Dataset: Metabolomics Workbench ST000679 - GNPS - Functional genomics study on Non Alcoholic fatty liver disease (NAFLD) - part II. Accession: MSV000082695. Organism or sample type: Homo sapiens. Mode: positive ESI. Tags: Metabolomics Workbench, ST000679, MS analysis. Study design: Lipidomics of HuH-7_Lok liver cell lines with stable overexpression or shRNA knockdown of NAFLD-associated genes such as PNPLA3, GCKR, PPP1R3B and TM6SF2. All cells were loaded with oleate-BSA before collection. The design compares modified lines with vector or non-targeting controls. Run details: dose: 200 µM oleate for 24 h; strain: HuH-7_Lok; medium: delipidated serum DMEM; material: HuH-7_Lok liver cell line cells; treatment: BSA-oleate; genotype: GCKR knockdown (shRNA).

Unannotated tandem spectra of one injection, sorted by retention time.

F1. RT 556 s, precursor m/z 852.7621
852.7589,"100"
563.5025,"62"
535.4716,"28"
817.7255,"18"
577.5209,"16"
835.7397,"14"
575.5051,"13"
561.4902,"12"
549.4880,"11"
551.4950,"8"
565.5081,"7"
579.5276,"5"
547.4694,"5"
537.4872,"4"
552.4797,"4"
553.4736,"4"
578.5115,"3"
591.5409,"3"
581.5053,"3"

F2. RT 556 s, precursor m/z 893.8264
576.5084,"100"
604.5386,"66"
858.7622,"57"
575.5032,"56"
876.7723,"46"
603.5358,"32"
594.5141,"14"
593.5043,"14"
605.5408,"7"
606.5432,"6"
577.5181,"5"
578.5229,"5"
592.5000,"5"
611.4633,"4"

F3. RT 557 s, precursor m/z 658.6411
640.6276,"100"
658.6463,"80"
360.3520,"16"

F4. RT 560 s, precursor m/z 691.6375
413.2678,"100"
301.1419,"33"

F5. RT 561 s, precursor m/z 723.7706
688.6330,"100"
452.4187,"13"
424.3883,"10"
451.4151,"8"
339.2899,"7"
706.6416,"7"
423.3839,"7"
340.2921,"7"
311.2577,"6"
312.2604,"4"

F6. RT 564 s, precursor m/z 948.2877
948.2902,"100"
59.0631,"5"
931.7734,"4"
627.5342,"4"
641.4983,"3"
604.5317,"3"
577.5281,"2"

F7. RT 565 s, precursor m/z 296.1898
149.0233,"100"
279.1599,"19"
205.0857,"18"

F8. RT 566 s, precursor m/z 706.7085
706.7032,"100"
688.6929,"73"
340.3551,"3"
670.6751,"3"

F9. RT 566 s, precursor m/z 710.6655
675.6298,"100"
710.6613,"67"
437.4004,"18"
313.2750,"16"
411.3854,"12"
339.2896,"9"
451.4150,"9"
299.2574,"7"
693.6390,"6"

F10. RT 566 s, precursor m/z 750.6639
750.6666,"100"
522.5255,"16"
479.4085,"16"
451.3777,"15"
715.6517,"10"
507.4398,"8"
732.7240,"7"
540.5375,"6"
577.5171,"5"
575.4986,"5"
88.1124,"5"
563.5004,"5"
481.4272,"5"
465.3918,"4"
477.3918,"4"
535.4728,"4"
493.4238,"4"
547.4737,"3"
453.3933,"3"
519.4442,"3"
533.4563,"3"
494.4929,"3"

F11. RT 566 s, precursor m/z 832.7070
549.4844,"100"
547.4699,"49"
521.4573,"41"
578.5200,"36"
575.5074,"32"
815.6674,"30"
523.4714,"21"
519.4443,"20"
550.4844,"17"
576.5021,"17"
815.7391,"15"
577.5117,"15"
545.4627,"15"
573.4812,"14"
551.4955,"13"
88.1125,"13"
561.4544,"12"
559.4406,"12"
573.5069,"11"
649.5187,"11"
313.2752,"10"
814.7393,"9"

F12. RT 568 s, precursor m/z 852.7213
577.5188,"100"
579.5033,"84"
563.5028,"38"
551.4982,"29"
591.5336,"23"
565.4970,"21"
835.7401,"20"
605.5544,"17"
537.4888,"14"
549.4879,"13"
834.7563,"11"
578.5239,"10"
817.7234,"10"
565.5223,"10"
535.4703,"9"
835.6981,"9"
607.5298,"9"
561.4947,"7"
523.4589,"7"
313.2738,"6"
553.4729,"6"
339.2887,"6"

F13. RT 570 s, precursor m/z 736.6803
701.6426,"100"
736.6741,"61"
437.3992,"18"
339.2908,"15"
451.4105,"8"
719.6490,"7"
325.2729,"5"

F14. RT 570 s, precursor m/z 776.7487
776.7406,"100"
522.5252,"32"
758.7381,"17"
507.4403,"14"
540.5342,"13"
494.4908,"13"
477.3941,"8"
505.4252,"8"
479.4077,"5"
603.5327,"4"
512.5037,"4"
533.4558,"4"
545.4606,"4"
284.2943,"3"
504.5163,"3"
547.4739,"3"
520.5059,"3"
491.4115,"2"
519.4411,"2"
741.6639,"2"
561.4941,"2"
759.6578,"2"

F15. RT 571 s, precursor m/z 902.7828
902.7902,"100"
603.5317,"45"
867.7437,"13"
885.7611,"7"
579.4962,"5"
577.5048,"5"
591.5291,"5"
629.5363,"4"
575.5038,"3"
601.5187,"3"
589.5185,"3"
605.5228,"2"
563.5031,"2"

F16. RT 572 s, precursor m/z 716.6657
575.5060,"100"
681.6382,"76"
698.6733,"75"
601.5302,"60"
699.6005,"54"
350.3727,"38"
447.3459,"28"
348.3665,"26"
698.6306,"24"
699.5601,"22"
349.3635,"22"
369.3449,"22"
309.2715,"22"
349.3506,"13"
243.2160,"12"
121.1010,"11"
189.1533,"11"
159.1208,"10"
353.3186,"9"
135.1205,"9"
205.1985,"9"
699.5295,"8"

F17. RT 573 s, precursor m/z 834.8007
549.4877,"100"
817.7429,"52"
575.5011,"44"
535.4865,"27"
521.4559,"19"
88.1131,"16"
547.4702,"14"
534.4858,"12"
603.5336,"12"
577.5211,"10"
551.5038,"6"

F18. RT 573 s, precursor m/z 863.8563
863.8496,"100"
604.5399,"41"
564.4671,"19"
603.5336,"17"
846.7246,"12"
563.4720,"12"
550.4930,"12"
577.5219,"10"
88.1138,"9"
197.0808,"9"
578.5187,"8"
549.4887,"7"
576.5014,"7"
565.4867,"5"
575.5097,"5"
776.7466,"5"
758.7394,"4"
591.5212,"4"
579.5293,"3"
592.4979,"3"
339.2914,"3"
590.4976,"3"

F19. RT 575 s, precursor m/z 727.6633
727.6701,"100"
692.6577,"25"
482.4317,"14"
454.4017,"12"
510.4622,"12"
496.4404,"8"
481.4251,"7"
524.4783,"7"
468.4126,"6"
453.4125,"6"
467.4099,"4"
538.4897,"4"
452.4161,"3"
314.2740,"3"
453.3889,"3"
710.6608,"3"
523.4747,"3"
315.2771,"2"
495.4530,"2"
509.4472,"1"
451.4200,"1"
495.4282,"1"

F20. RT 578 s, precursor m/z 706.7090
688.6922,"100"
706.7037,"35"
320.3301,"19"
292.3016,"8"
670.6855,"5"
369.3562,"5"

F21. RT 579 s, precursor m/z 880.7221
591.5334,"100"
577.5187,"61"
563.4969,"30"
197.0801,"27"
579.5181,"25"
605.5530,"25"
863.7435,"24"
863.6808,"23"
607.5272,"23"
580.5055,"20"
795.6414,"17"
581.5087,"16"
845.7679,"15"
578.5201,"14"
575.4969,"14"
593.5158,"14"
603.5485,"11"
534.4597,"10"
565.5243,"10"
606.5383,"10"
845.7294,"10"
589.5259,"8"

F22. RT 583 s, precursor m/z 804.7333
804.7289,"100"
522.5245,"36"
533.4565,"28"
505.4255,"17"
786.7707,"16"
507.4411,"16"
561.4858,"14"
540.5347,"13"
519.4425,"11"
547.4711,"11"
573.4860,"9"
787.6804,"6"
535.4710,"6"
575.5021,"4"
601.5184,"4"
603.5311,"4"
504.5098,"3"
563.5015,"3"
589.5172,"3"
545.4590,"3"
284.2947,"3"
559.4751,"2"

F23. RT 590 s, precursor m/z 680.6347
663.4537,"100"
607.3870,"31"
680.6315,"25"
409.3828,"23"
551.3287,"19"
495.2666,"17"
259.2426,"6"
203.1798,"4"
426.4147,"4"

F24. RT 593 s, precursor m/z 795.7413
523.4630,"100"
524.4666,"80"
522.4574,"79"
550.4841,"65"
551.4929,"53"
549.4795,"48"
552.4966,"45"
495.4306,"45"
496.4340,"43"
521.4526,"37"
578.5134,"33"
494.4300,"29"
577.5104,"21"
497.4469,"21"
548.4752,"20"
498.4494,"13"
580.5303,"12"
520.4458,"11"
579.5284,"11"
576.5059,"10"
778.6943,"9"
493.4256,"7"

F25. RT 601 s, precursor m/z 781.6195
781.6206,"100"
508.4448,"62"
538.4919,"55"
510.4589,"47"
536.4760,"46"
522.4626,"35"
524.4780,"31"
507.4391,"31"
552.5078,"27"
535.4734,"21"
537.4866,"21"
509.4541,"21"
521.4598,"20"
482.4287,"19"
564.5052,"19"
550.4890,"18"
523.4691,"17"
496.4458,"17"
481.4191,"15"
197.0813,"14"
549.4911,"12"
494.4310,"11"

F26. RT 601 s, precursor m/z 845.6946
576.5051,"100"
575.5020,"75"
574.4903,"69"
546.4597,"57"
522.4602,"51"
573.4875,"46"
545.4561,"43"
548.4752,"40"
521.4567,"38"
828.7170,"36"
547.4720,"26"
602.5227,"22"
550.4922,"19"
604.5381,"19"
600.5082,"18"
549.4884,"10"
810.7079,"10"
601.5192,"9"
311.2584,"9"
628.5381,"9"
339.2896,"8"
572.4763,"8"

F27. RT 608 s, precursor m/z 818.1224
549.4882,"100"
547.4741,"36"
545.4526,"25"
573.4919,"23"
575.5057,"18"
313.2747,"11"
519.4327,"10"
523.4659,"9"
547.5010,"9"
521.4670,"7"
577.5043,"7"

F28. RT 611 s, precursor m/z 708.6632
708.6598,"100"
409.3840,"29"
691.6391,"13"
149.1313,"7"
327.3057,"5"
217.1941,"5"
203.1790,"4"
285.2578,"4"
123.1172,"3"
163.1466,"3"
137.1319,"3"
259.2419,"3"
109.1012,"3"
257.2251,"3"
135.1164,"3"
191.1765,"3"
271.2455,"3"
161.1345,"3"
121.1006,"3"
243.2106,"3"
177.1632,"2"
245.2296,"2"

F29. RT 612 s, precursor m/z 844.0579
575.5026,"100"
573.4798,"32"
521.4621,"21"
545.4533,"21"
547.4691,"15"
574.4982,"14"
233.1882,"12"
577.5096,"12"
571.4697,"11"
549.4740,"11"
549.4919,"10"
577.5366,"9"
827.6957,"8"
599.4909,"6"
535.4698,"6"
601.5270,"6"

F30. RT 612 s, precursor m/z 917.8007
88.1132,"100"
604.5373,"52"
900.7673,"31"
606.5535,"31"
603.5344,"28"
605.5464,"16"
89.1160,"11"
618.5184,"10"
578.5153,"8"
617.5099,"6"
577.5179,"6"

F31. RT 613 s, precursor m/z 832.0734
563.5010,"100"
561.5029,"98"
573.4886,"82"
577.5005,"69"
563.5209,"65"
575.4996,"58"
533.4510,"56"
547.4750,"54"
575.5242,"52"
525.4838,"51"
589.5431,"45"
587.5013,"33"
559.4756,"32"
605.5469,"28"
561.4773,"27"
813.7723,"26"
523.4647,"24"
603.5497,"23"
576.4911,"22"
509.4469,"21"
355.0768,"17"
535.4685,"16"

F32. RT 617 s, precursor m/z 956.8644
956.8590,"100"
102.1280,"30"
88.1133,"4"
954.7634,"2"
673.5063,"1"

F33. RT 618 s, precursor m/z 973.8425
628.5369,"100"
650.5205,"80"
627.5357,"55"
956.7766,"44"
649.5161,"42"
674.5231,"25"
624.5055,"18"
339.2890,"14"
626.5236,"12"
652.5408,"11"
673.5181,"11"
623.5029,"11"
651.5349,"8"
625.5167,"7"
340.2912,"7"
311.2391,"5"
271.2410,"4"

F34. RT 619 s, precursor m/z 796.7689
523.4727,"100"
551.5034,"61"
495.4397,"5"

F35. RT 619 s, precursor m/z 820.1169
547.4673,"100"
549.4929,"88"
521.4532,"81"
551.4977,"53"
577.5068,"51"
551.5181,"47"
523.4860,"37"
575.4927,"36"
523.4633,"27"
603.5272,"25"
549.4705,"13"
575.5276,"11"
339.2974,"10"
285.2493,"6"
551.5429,"6"
549.4581,"6"

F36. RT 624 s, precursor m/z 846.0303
575.4981,"100"
563.5067,"95"
577.5150,"85"
603.5244,"61"
576.5132,"59"
573.4858,"51"
547.4812,"31"
591.5287,"26"
313.2797,"20"
577.5449,"17"
549.4739,"15"
547.4634,"14"
549.5034,"12"
537.5097,"12"
603.5532,"10"
601.5112,"10"
563.4745,"10"
522.4551,"9"
265.2562,"8"
523.4947,"7"
149.1299,"6"
535.4697,"5"

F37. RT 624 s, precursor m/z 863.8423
564.5074,"100"
563.5045,"66"
604.5389,"51"
592.5400,"33"
576.5081,"25"
603.5358,"24"
591.5364,"15"
575.5037,"13"
578.5231,"11"
590.5225,"10"
846.7653,"8"
577.5197,"6"
589.5198,"5"

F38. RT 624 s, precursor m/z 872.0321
603.5346,"100"
549.4874,"54"
573.4897,"49"
575.5042,"24"
599.5074,"14"
602.5190,"12"
600.4943,"10"
577.5100,"10"
601.5099,"10"
564.4976,"9"
601.5405,"9"
339.2850,"8"
627.5413,"8"
604.5472,"7"
604.5215,"7"
564.5252,"7"
563.5104,"7"
855.7339,"6"
313.2803,"5"
589.5243,"5"
576.5182,"5"
563.4937,"5"

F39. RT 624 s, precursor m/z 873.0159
603.5356,"100"
573.4888,"64"
549.4886,"53"
601.5209,"21"
575.5028,"17"
855.7417,"13"
599.5048,"12"
577.5217,"6"
627.5336,"5"
339.2885,"4"

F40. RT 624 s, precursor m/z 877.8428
578.5156,"100"
577.5114,"96"
605.5428,"61"
576.5073,"58"
606.5454,"53"
604.5359,"49"
579.5266,"37"
580.5294,"29"
603.5294,"28"
860.7720,"21"
575.5040,"14"
602.5221,"11"
551.4938,"9"
552.4990,"6"
550.4918,"5"
340.2921,"4"
842.7518,"4"

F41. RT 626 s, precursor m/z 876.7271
577.5115,"100"
576.5080,"87"
579.5259,"66"
578.5226,"64"
605.5425,"64"
603.5291,"55"
604.5397,"54"
602.5237,"35"
575.5044,"34"
859.7686,"25"
551.4965,"13"
550.4929,"12"
601.5210,"10"
340.2937,"6"
631.5607,"6"
339.2897,"6"
549.4863,"6"
552.5066,"6"
841.7559,"5"
553.5120,"5"
313.2733,"4"
314.2783,"4"

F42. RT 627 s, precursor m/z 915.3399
915.3386,"100"
610.8726,"33"
611.8806,"30"
612.8818,"26"
632.6360,"12"
615.5305,"9"
591.5259,"8"
590.5234,"8"
605.5390,"7"
604.5378,"6"
633.6400,"5"
616.5323,"5"
589.5205,"5"
592.5357,"4"
614.5188,"4"
650.6490,"4"
898.7830,"4"
603.5406,"3"
613.8786,"3"
897.8661,"3"
897.7791,"3"
613.9075,"3"

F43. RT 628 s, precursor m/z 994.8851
994.8757,"100"
88.1124,"12"
977.8331,"1"
601.5219,"1"
603.5209,"1"
893.7734,"1"

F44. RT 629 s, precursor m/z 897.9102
810.6197,"100"
627.5464,"90"
575.5013,"74"
603.5439,"62"
601.5110,"53"
628.5555,"49"
880.7553,"45"
577.5334,"42"
629.5383,"40"
563.5079,"40"
879.7841,"34"
615.5507,"31"
574.5024,"28"
867.7172,"27"
559.5238,"26"
551.4980,"26"
88.1119,"25"
612.6080,"25"
599.5101,"25"
573.4863,"24"
629.5718,"23"
628.5308,"23"

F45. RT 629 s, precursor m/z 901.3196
577.5197,"100"
601.5198,"61"
578.5229,"52"
602.5244,"38"
603.5352,"35"
627.5368,"30"
604.5396,"24"
628.5406,"21"
884.7808,"20"
339.2906,"12"
883.7796,"12"
289.2534,"11"
629.5530,"10"
313.2747,"10"
575.5054,"10"
630.5563,"8"
271.2426,"7"
576.5084,"7"
631.5682,"7"
549.4891,"6"
866.7697,"6"
632.5709,"5"

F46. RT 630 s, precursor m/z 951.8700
628.5400,"100"
627.5364,"55"
934.7957,"44"
606.5554,"29"
652.5405,"29"
605.5526,"19"
604.5394,"18"
339.2903,"15"
651.5375,"14"
603.5346,"12"
630.5546,"9"
340.2933,"9"
650.5237,"8"
602.5240,"7"
271.2427,"6"
289.2524,"6"
916.7846,"6"
948.7811,"5"
601.5213,"5"
629.5514,"4"
649.5195,"4"
626.5197,"4"

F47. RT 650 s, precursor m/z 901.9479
603.5369,"100"
602.5204,"44"
578.5219,"37"
577.5144,"27"
601.5225,"27"
604.5386,"23"
884.7704,"14"
628.5388,"12"
630.5570,"9"
629.5392,"7"
627.5367,"7"
576.5046,"5"
885.7894,"5"
339.2899,"4"
575.5106,"4"
866.7845,"4"

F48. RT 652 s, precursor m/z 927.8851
604.5401,"100"
628.5367,"66"
603.5331,"60"
910.7944,"32"
627.5349,"25"
629.5547,"17"
605.5502,"10"
339.2914,"10"
602.5219,"8"
289.2515,"7"
578.5200,"6"
654.5560,"6"
340.2922,"6"
655.5701,"5"
271.2417,"5"
577.5190,"4"
656.5831,"4"

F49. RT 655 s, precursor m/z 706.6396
369.3509,"100"
706.6425,"51"
383.3638,"27"
689.6296,"8"
184.0713,"7"
301.2878,"6"

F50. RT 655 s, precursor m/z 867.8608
580.5381,"100"
579.5360,"55"

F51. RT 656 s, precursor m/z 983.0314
965.8552,"100"
683.5973,"97"
631.5662,"73"
655.5665,"66"
603.5353,"49"
657.5833,"37"
629.5520,"28"
947.8456,"25"
709.6149,"22"
632.5736,"21"
577.5204,"21"
659.5995,"19"
684.6037,"19"
317.2855,"14"
685.6164,"14"
605.5508,"11"
339.2909,"11"
627.5389,"8"
299.2740,"8"
601.5214,"8"
979.7444,"8"
345.3166,"7"

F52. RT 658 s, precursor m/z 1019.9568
1019.9490,"100"
369.3518,"35"
937.8190,"6"
737.6828,"3"
961.8303,"3"

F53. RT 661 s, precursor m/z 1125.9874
1125.9802,"100"
826.6998,"12"
852.7198,"9"
603.5373,"9"
604.5400,"8"
578.5305,"6"
577.5229,"5"
1108.7999,"4"
825.6915,"3"
543.4391,"3"
602.5192,"3"
550.4888,"2"
963.8496,"2"
1065.8359,"2"
938.8140,"2"
1040.9038,"2"
576.5383,"2"
937.7993,"2"
231.1762,"2"
825.7213,"1"
575.4896,"1"
575.5202,"1"

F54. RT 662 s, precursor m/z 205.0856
149.0216,"100"
163.9678,"18"
169.9658,"14"
170.9717,"5"
65.0412,"5"
188.0015,"4"

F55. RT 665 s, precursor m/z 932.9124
633.5814,"100"
603.5358,"58"
605.5505,"57"
631.5667,"54"
659.5980,"44"
661.6147,"37"
577.5203,"32"
607.5665,"16"
549.4897,"16"
575.5053,"13"
915.8415,"11"
687.6289,"7"
547.4744,"6"
579.5361,"6"
635.5989,"5"
604.5397,"5"
689.6465,"4"
632.5731,"4"

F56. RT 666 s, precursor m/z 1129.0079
1129.0121,"100"
575.5027,"22"
603.5325,"17"
829.7294,"14"
577.5182,"8"
547.4713,"7"
573.4894,"5"
855.7492,"5"
1111.9980,"5"
601.5154,"5"
857.7629,"4"
549.4846,"4"
578.5224,"1"
883.7784,"1"
811.7305,"1"
339.2895,"1"

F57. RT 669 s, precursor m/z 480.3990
480.4030,"100"
88.1133,"83"
167.9923,"47"
89.1167,"43"
462.2374,"9"
90.1179,"8"
463.4155,"7"
281.0473,"7"
339.2852,"6"

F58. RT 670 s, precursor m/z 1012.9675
995.8945,"100"
689.6370,"94"
688.6332,"87"
713.6382,"58"
712.6325,"43"
687.6287,"38"
660.6012,"34"
661.6048,"34"
629.5429,"27"
628.5392,"27"
657.5732,"22"
977.8834,"19"
711.6274,"19"
685.6063,"17"
656.5723,"16"
659.5964,"14"
684.6025,"14"
715.6525,"12"
739.6532,"12"
686.6174,"11"
627.5375,"10"
631.5577,"9"

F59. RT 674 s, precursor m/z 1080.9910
1080.9833,"100"
88.1137,"10"
689.6366,"2"
1063.9387,"1"
798.7783,"1"

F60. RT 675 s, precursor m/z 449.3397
449.3423,"100"
59.0629,"54"
343.2326,"9"
265.1595,"8"
102.1275,"4"

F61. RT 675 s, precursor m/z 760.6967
184.0728,"100"
369.3506,"86"
760.7010,"42"
383.3692,"22"
743.6933,"4"

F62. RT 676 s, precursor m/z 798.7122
369.3503,"100"
798.7090,"56"

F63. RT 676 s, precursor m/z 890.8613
591.5345,"100"
603.5334,"36"
619.6038,"32"
617.5713,"16"
577.5172,"10"
593.5798,"9"
575.5040,"9"
563.5065,"5"
589.5249,"5"
